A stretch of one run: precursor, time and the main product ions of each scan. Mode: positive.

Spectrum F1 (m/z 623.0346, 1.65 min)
low abundance [≤ 15 %]	269.9392, 289.9431, 291.9401, 331.9569, 351.9620, 393.9730, 413.9809, 415.9744, 457.9866, 478.9843, 541.0087
less abundant [15–50 %]	455.9885, 475.9950, 477.9921, 558.0168
abundant [> 50 %]	540.0065, 623.0321

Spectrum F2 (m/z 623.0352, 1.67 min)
low abundance [≤ 15 %]	289.9443, 331.9527, 351.9594, 413.9772, 415.9759, 455.9899, 478.9907, 541.0103, 559.0176
less abundant [15–50 %]	393.9749, 475.9933, 477.9908, 558.0175
abundant [> 50 %]	540.0068, 623.0308

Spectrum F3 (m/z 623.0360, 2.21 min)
low abundance [≤ 15 %]	331.9567, 333.9527, 351.9619, 353.9588, 393.9737, 413.9806, 415.9764, 457.9874, 541.0122, 559.0190
less abundant [15–50 %]	455.9857, 475.9926, 477.9904, 558.0167
abundant [> 50 %]	540.0068, 623.0334

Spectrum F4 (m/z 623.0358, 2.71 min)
low abundance [≤ 15 %]	291.9396, 331.9583, 351.9635, 393.9728, 413.9771, 415.9724, 455.9889, 457.9808, 478.9761, 541.0053
less abundant [15–50 %]	475.9965, 477.9907, 558.0173
abundant [> 50 %]	540.0071, 623.0318

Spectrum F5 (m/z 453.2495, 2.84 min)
low abundance [≤ 15 %]	121.0857, 158.0981, 172.0732, 173.0953, 175.1192, 201.0866, 234.1684, 243.1431, 257.1611, 258.1153, 262.1674, 271.1391, 314.1818, 331.2120, 332.2019, 353.1958, 371.2071, 371.3654, 374.8975, 383.1849, 388.2355, 443.2260, 446.2715
less abundant [15–50 %]	86.0983, 261.1631, 445.2546
abundant [> 50 %]	120.0825, 233.1668

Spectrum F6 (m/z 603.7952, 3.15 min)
low abundance [≤ 15 %]	121.0867, 175.1204, 187.0745, 233.1645, 404.1664, 422.1750, 432.1619, 516.2443, 517.2446, 535.2603
less abundant [15–50 %]	235.1114, 284.0901, 320.1267, 403.1620, 421.1730, 431.1549, 446.2557, 449.1695, 534.2570, 544.2437, 545.2457, 562.2520, 575.3027, 603.7893
abundant [> 50 %]	120.0824, 302.1002, 445.2559, 574.2913

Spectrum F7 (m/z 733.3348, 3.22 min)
low abundance [≤ 15 %]	175.1195, 187.0741, 203.0675, 242.0807, 260.0851, 331.2104, 361.1378, 388.2316, 446.1495, 446.2567, 543.1617, 561.1830, 574.2941, 575.3025, 632.8051, 633.2958, 647.3441, 708.2497, 724.3296, 724.8244, 725.3350
less abundant [15–50 %]	389.1365, 445.2520, 632.3027, 644.0127, 645.3318, 646.3311
abundant [> 50 %]	733.3305

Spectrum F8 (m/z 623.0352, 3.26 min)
low abundance [≤ 15 %]	331.9562, 351.9608, 353.9540, 395.9671, 413.9799, 415.9745, 457.9829, 475.9962, 478.9915, 541.0076
less abundant [15–50 %]	393.9728, 455.9875, 477.9903, 558.0180
abundant [> 50 %]	540.0068, 623.0322

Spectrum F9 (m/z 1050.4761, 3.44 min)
low abundance [≤ 15 %]	418.1909, 431.1573, 489.2326, 490.2313, 516.2521, 544.2408, 545.2484, 560.2014, 562.2493, 605.3152, 615.2963, 633.2939, 734.3436, 744.3151, 762.3309, 763.3569, 764.3294, 801.3453, 819.3604, 820.3550, 858.3649, 876.3681, 915.3712, 933.3900, 934.3939, 1032.4716, 1033.4650
abundant [> 50 %]	1050.4705

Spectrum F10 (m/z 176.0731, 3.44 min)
low abundance [≤ 15 %]	102.0514, 117.0592, 156.9653
less abundant [15–50 %]	103.0557, 131.0709
abundant [> 50 %]	130.0666

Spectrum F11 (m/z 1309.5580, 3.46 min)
low abundance [≤ 15 %]	287.1853, 308.9596, 821.3414, 846.6577, 892.3918, 1022.4087
abundant [> 50 %]	1309.5460

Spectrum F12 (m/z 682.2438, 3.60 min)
low abundance [≤ 15 %]	120.0849, 253.1225, 434.1469, 482.6507, 580.4830, 584.7651, 616.2146, 622.0286, 644.0083, 673.7409, 674.2205, 674.7236
abundant [> 50 %]	682.2394

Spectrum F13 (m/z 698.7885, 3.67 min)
low abundance [≤ 15 %]	121.0850, 166.0871, 178.0959, 207.1135, 235.1094, 240.1376, 268.1365, 295.1423, 325.1568, 352.1698, 354.1776, 373.1349, 382.1725, 480.1669, 497.1975, 498.2231, 514.7076, 610.7378, 611.2381, 644.0040, 645.7555, 654.2817, 654.7603, 657.2834, 659.2344
less abundant [15–50 %]	120.0824, 324.1589
abundant [> 50 %]	177.0890

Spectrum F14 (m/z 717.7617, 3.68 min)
low abundance [≤ 15 %]	87.0549, 120.0844, 469.6635, 542.6875, 550.7755, 622.0331, 629.7243, 630.7186, 659.7827, 674.2352, 682.7457, 683.2173, 685.2494, 685.7498, 708.7460, 709.2463, 709.7512, 710.7690, 711.2657
abundant [> 50 %]	717.7582

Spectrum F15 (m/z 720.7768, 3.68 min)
low abundance [≤ 15 %]	177.0887, 470.1571, 682.2458, 682.7483, 709.2537, 719.2575
less abundant [15–50 %]	718.7579
abundant [> 50 %]	717.7597, 718.2598

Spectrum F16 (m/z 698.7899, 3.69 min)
low abundance [≤ 15 %]	235.1092, 240.1357, 268.1260, 306.1483, 325.1518, 337.1454, 382.1746, 471.2212, 497.1949, 498.1908, 499.2015, 523.2195, 583.2439, 594.2235, 603.1928, 610.7437, 611.2420, 611.7428, 612.2202, 654.7636, 658.2987
less abundant [15–50 %]	120.0840, 178.0916, 644.0103
abundant [> 50 %]	177.0889, 324.1578

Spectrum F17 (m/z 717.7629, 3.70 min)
low abundance [≤ 15 %]	470.1674, 471.1817, 527.1833, 527.6746, 576.1818, 585.1871, 623.7987, 682.7337, 685.2737, 709.7522, 711.7577
less abundant [15–50 %]	709.2462
abundant [> 50 %]	717.7617

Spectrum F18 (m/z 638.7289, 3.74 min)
low abundance [≤ 15 %]	120.0842, 158.9737, 448.1368, 483.6619, 556.1861, 556.6776, 565.6960, 621.9647, 622.0252, 630.2118
less abundant [15–50 %]	565.1965
abundant [> 50 %]	638.7240

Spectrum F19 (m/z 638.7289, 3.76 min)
low abundance [≤ 15 %]	120.0821, 121.0854, 313.1563, 440.1479, 448.1485, 454.1437, 482.6559, 483.1492, 491.6595, 492.1621, 505.1678, 542.1994, 542.7014, 543.1879, 556.1863, 557.1823, 565.1918, 565.6955, 566.1854, 566.7045, 567.1871, 602.0196, 616.2187, 629.7246, 630.2038, 630.7124, 631.2202
abundant [> 50 %]	638.7244

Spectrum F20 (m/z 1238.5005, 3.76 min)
low abundance [≤ 15 %]	373.1404, 741.2830, 742.2905, 852.2980, 853.3103, 857.3220, 871.3497, 909.3224, 928.3569, 971.3725, 1028.4026, 1046.4285, 1047.4301, 1220.4589, 1221.4629, 1222.4673
less abundant [15–50 %]	611.2430, 628.2572, 870.3223, 926.3467, 927.3575, 1045.4198, 1075.4121
abundant [> 50 %]	740.2812, 869.3225, 1073.4121, 1074.4174, 1238.4895

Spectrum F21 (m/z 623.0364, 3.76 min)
low abundance [≤ 15 %]	166.0881, 291.9373, 331.9557, 351.9647, 353.9547, 411.9845, 413.9774, 415.9716, 475.9935, 541.0121
less abundant [15–50 %]	120.0828, 393.9730, 455.9893, 477.9919, 558.0179
abundant [> 50 %]	540.0065, 623.0306

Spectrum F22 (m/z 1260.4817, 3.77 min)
low abundance [≤ 15 %]	644.0146, 645.0153
abundant [> 50 %]	1260.4701

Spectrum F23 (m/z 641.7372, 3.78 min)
low abundance [≤ 15 %]	120.0828, 121.0825, 448.1450, 483.6505, 492.1546, 505.6687, 542.1943, 543.1841, 556.6766, 565.1888, 565.6936, 602.0255, 628.7897, 629.7178, 630.2171, 630.7188, 631.2145, 641.7322
less abundant [15–50 %]	639.7300
abundant [> 50 %]	638.7278, 639.2216

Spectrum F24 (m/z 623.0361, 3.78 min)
low abundance [≤ 15 %]	120.0821, 289.9450, 331.9546, 351.9592, 353.9561, 393.9713, 413.9760, 415.9741, 455.9895, 475.9931, 478.9911, 541.0076
less abundant [15–50 %]	477.9910, 558.0187
abundant [> 50 %]	540.0071, 623.0318

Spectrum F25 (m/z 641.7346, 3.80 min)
less abundant [15–50 %]	304.9173, 565.2178, 591.2216, 602.0396, 622.0235
abundant [> 50 %]	638.7214, 639.2256

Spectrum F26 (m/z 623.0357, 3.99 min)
low abundance [≤ 15 %]	331.9538, 351.9609, 395.9707, 413.9786, 415.9727, 455.9893, 457.9845, 478.9799, 541.0123, 559.0212
less abundant [15–50 %]	393.9708, 475.9930, 477.9901, 558.0172
abundant [> 50 %]	540.0062, 623.0309

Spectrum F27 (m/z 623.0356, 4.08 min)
low abundance [≤ 15 %]	269.9380, 289.9471, 291.9417, 331.9547, 333.9561, 373.9642, 393.9716, 413.9785, 415.9699, 416.9602, 455.9883, 457.9884, 475.9951, 541.0084, 559.0203
less abundant [15–50 %]	477.9895, 558.0179
abundant [> 50 %]	540.0071, 623.0309

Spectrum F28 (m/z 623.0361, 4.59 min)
low abundance [≤ 15 %]	331.9544, 393.9720, 413.9778, 415.9677, 455.9891, 457.9828, 475.9965, 478.9827, 541.0093
less abundant [15–50 %]	477.9930, 558.0155
abundant [> 50 %]	540.0059, 623.0319

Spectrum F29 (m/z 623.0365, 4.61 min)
low abundance [≤ 15 %]	269.9426, 289.9453, 331.9577, 351.9599, 353.9608, 373.9679, 393.9744, 413.9777, 415.9706, 455.9927, 541.0096, 559.0178
less abundant [15–50 %]	475.9991, 477.9915, 558.0176
abundant [> 50 %]	540.0076, 623.0309

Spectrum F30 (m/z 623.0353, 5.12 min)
low abundance [≤ 15 %]	289.9465, 331.9580, 351.9612, 413.9778, 415.9741, 455.9886, 457.9880, 475.9935, 478.9899, 541.0106
less abundant [15–50 %]	393.9728, 477.9904, 558.0157
abundant [> 50 %]	540.0070, 623.0317

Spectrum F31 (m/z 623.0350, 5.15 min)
low abundance [≤ 15 %]	125.9949, 269.9369, 289.9457, 331.9534, 351.9624, 395.9662, 413.9773, 415.9759, 457.9827, 541.0114
less abundant [15–50 %]	393.9718, 455.9898, 475.9949, 477.9901, 558.0172
abundant [> 50 %]	540.0065, 623.0315

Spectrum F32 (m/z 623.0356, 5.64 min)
low abundance [≤ 15 %]	289.9443, 290.9273, 331.9547, 351.9584, 413.9776, 415.9740, 416.9631, 455.9912, 457.9843, 475.9900, 478.9902, 541.0072
less abundant [15–50 %]	393.9731, 477.9897, 558.0175
abundant [> 50 %]	540.0061, 623.0310

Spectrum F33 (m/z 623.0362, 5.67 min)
low abundance [≤ 15 %]	289.9453, 290.9320, 292.9264, 331.9541, 351.9630, 353.9543, 393.9695, 413.9767, 415.9714, 416.9590, 457.9861, 475.9956, 541.0087
less abundant [15–50 %]	455.9909, 477.9898, 558.0173
abundant [> 50 %]	540.0068, 623.0312

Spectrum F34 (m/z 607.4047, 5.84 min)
low abundance [≤ 15 %]	361.2004, 392.2210, 406.9998, 429.4742, 488.8292
abundant [> 50 %]	607.4033

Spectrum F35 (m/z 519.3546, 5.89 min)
low abundance [≤ 15 %]	104.1130, 338.8694
abundant [> 50 %]	519.3503

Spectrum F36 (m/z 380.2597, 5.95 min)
low abundance [≤ 15 %]	80.0521, 81.0601, 93.0726, 96.0822, 98.9867, 107.0860, 262.2532, 263.2520, 269.8638
less abundant [15–50 %]	82.0678, 265.2732
abundant [> 50 %]	264.2708

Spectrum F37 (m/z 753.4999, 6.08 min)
low abundance [≤ 15 %]	359.0742
abundant [> 50 %]	184.0752, 753.4990

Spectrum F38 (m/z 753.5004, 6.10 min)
low abundance [≤ 15 %]	86.0993, 129.0503, 185.0800
abundant [> 50 %]	184.0743, 753.4944

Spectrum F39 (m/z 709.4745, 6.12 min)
low abundance [≤ 15 %]	104.1063, 184.0782, 419.0356, 524.9407, 565.8109
abundant [> 50 %]	709.4686

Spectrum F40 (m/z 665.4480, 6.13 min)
low abundance [≤ 15 %]	275.9205, 283.0198, 556.0595, 623.0266
abundant [> 50 %]	665.4439

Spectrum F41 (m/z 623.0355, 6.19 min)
low abundance [≤ 15 %]	125.9957, 269.9420, 331.9511, 351.9576, 391.9780, 413.9725, 415.9747, 455.9881, 478.9854, 541.0092, 559.0289
less abundant [15–50 %]	393.9702, 475.9945, 477.9900, 558.0175, 621.4208
abundant [> 50 %]	540.0068, 623.0311

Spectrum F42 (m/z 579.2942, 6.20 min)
low abundance [≤ 15 %]	155.0116, 219.0972, 257.2266, 293.1793, 461.2110, 464.8670
less abundant [15–50 %]	104.1084
abundant [> 50 %]	577.3943

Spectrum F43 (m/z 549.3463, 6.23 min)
low abundance [≤ 15 %]	276.1518
abundant [> 50 %]	549.3420

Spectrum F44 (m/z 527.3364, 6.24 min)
low abundance [≤ 15 %]	89.0611, 364.8518, 392.8976, 436.9510, 525.2850
abundant [> 50 %]	527.3292

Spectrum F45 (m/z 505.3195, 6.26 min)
low abundance [≤ 15 %]	345.1852, 368.8694, 438.0771, 502.2983
abundant [> 50 %]	505.3176

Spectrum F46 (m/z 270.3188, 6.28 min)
low abundance [≤ 15 %]	102.1282, 184.2085, 185.2174
less abundant [15–50 %]	187.2255
abundant [> 50 %]	186.2228, 270.3179

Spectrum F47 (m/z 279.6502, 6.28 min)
low abundance [≤ 15 %]	81.0701, 84.9629, 105.0019, 118.9234, 130.9994, 135.9247, 153.0273, 154.9430, 166.0633, 180.9601, 185.0790, 192.9645, 198.9708, 201.0726, 225.0816, 232.9626, 236.9844, 237.0831, 241.1014
less abundant [15–50 %]	86.0979, 104.1092, 112.9924, 136.9323, 162.9484, 181.0267
abundant [> 50 %]	125.0011, 184.0751, 240.0998

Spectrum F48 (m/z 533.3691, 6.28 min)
low abundance [≤ 15 %]	194.9402
less abundant [15–50 %]	184.0754
abundant [> 50 %]	533.3669

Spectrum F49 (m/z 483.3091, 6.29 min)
low abundance [≤ 15 %]	258.1162, 464.3139, 465.3147
less abundant [15–50 %]	104.1084, 483.3108
abundant [> 50 %]	184.0751

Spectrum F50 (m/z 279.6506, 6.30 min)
low abundance [≤ 15 %]	67.0565, 71.0750, 79.0566, 81.0707, 104.1082, 110.9777, 118.9227, 128.9879, 131.0049, 139.0333, 154.9444, 180.9602, 185.0785, 192.9607, 198.9722, 208.0122, 210.9686, 216.9875, 239.0967
less abundant [15–50 %]	112.9921, 136.9343, 162.9481, 166.0665, 181.0277, 240.1015
abundant [> 50 %]	86.0987, 125.0017, 184.0758

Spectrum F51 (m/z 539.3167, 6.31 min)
low abundance [≤ 15 %]	86.0986, 104.1098, 240.1005, 338.2798, 359.2602, 484.2502, 539.3127
less abundant [15–50 %]	146.9842, 184.0753, 337.2747
abundant [> 50 %]	483.2484

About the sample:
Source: Homo sapiens
MS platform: maXis
Material: blood serum
Clinical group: inflammatory bowel disease
Study: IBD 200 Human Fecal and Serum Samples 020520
